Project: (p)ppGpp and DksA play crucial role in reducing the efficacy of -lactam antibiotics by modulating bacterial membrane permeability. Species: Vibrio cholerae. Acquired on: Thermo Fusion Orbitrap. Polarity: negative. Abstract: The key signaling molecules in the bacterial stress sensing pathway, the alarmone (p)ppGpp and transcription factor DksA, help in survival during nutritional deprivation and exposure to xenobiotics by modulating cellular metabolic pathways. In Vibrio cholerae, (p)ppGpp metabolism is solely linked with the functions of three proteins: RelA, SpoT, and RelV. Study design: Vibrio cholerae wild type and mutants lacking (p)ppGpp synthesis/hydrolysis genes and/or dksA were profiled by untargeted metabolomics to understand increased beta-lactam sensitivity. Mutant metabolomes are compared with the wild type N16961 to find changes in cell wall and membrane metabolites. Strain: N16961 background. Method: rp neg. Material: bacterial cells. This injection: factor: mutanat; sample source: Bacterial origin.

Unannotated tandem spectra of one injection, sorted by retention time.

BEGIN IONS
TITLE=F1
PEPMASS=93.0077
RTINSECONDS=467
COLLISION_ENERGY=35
55.0712 999
58.4751 922
68.4674 868
60.0148 853
END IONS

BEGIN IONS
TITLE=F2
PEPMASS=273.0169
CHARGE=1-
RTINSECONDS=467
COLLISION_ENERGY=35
169.0081 999
61.9880 846
149.0013 669
128.9951 583
150.0054 511
149.9850 487
149.9784 478
143.0055 451
150.0119 430
149.9715 406
144.9508 400
108.0957 366
138.9064 351
END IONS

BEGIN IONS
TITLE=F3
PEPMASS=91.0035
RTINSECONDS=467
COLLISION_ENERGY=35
79.1798 999
65.8936 948
82.2428 904
75.7945 901
62.1240 891
54.5513 880
64.3313 873
66.1230 829
70.5598 772
70.7651 737
END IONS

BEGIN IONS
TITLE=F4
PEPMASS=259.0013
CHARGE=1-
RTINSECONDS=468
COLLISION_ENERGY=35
174.9985 999
154.9921 981
146.9380 726
102.9485 669
61.9879 276
195.0046 276
58.9586 179
109.9169 125
249.1475 119
74.8809 114
86.0244 114
END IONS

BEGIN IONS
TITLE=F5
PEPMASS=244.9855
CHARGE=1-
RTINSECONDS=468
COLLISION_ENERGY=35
180.9890 999
68.9953 133
61.9879 114
232.7922 47
52.9959 41
101.9886 41
68.9580 38
209.8120 37
END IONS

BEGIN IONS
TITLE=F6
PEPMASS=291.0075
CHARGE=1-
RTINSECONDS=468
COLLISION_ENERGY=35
186.9984 999
166.9921 613
116.9953 465
207.0048 303
61.9880 132
265.7297 121
105.1242 106
154.9327 102
195.9415 95
189.9052 90
79.0942 88
83.9008 80
END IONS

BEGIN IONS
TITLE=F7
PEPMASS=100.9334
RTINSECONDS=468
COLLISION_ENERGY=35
65.8064 999
68.5738 882
76.7415 853
END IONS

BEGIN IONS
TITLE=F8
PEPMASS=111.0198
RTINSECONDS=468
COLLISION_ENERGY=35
111.0194 999
75.1037 934
95.9562 895
67.8996 882
END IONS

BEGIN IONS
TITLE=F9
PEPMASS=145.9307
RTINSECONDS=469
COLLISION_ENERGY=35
61.9879 999
51.9888 228
90.8861 215
50.0623 209
END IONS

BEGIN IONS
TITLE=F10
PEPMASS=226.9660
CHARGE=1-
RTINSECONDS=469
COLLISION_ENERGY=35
130.9833 999
142.9922 959
92.9952 546
102.9882 483
162.9983 356
158.9784 324
50.9726 147
218.9101 137
86.9926 135
68.9954 131
80.1102 116
END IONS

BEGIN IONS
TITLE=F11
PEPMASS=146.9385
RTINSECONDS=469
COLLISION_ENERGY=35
61.9881 999
END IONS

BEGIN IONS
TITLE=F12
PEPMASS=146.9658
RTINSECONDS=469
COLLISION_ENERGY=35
61.9881 999
END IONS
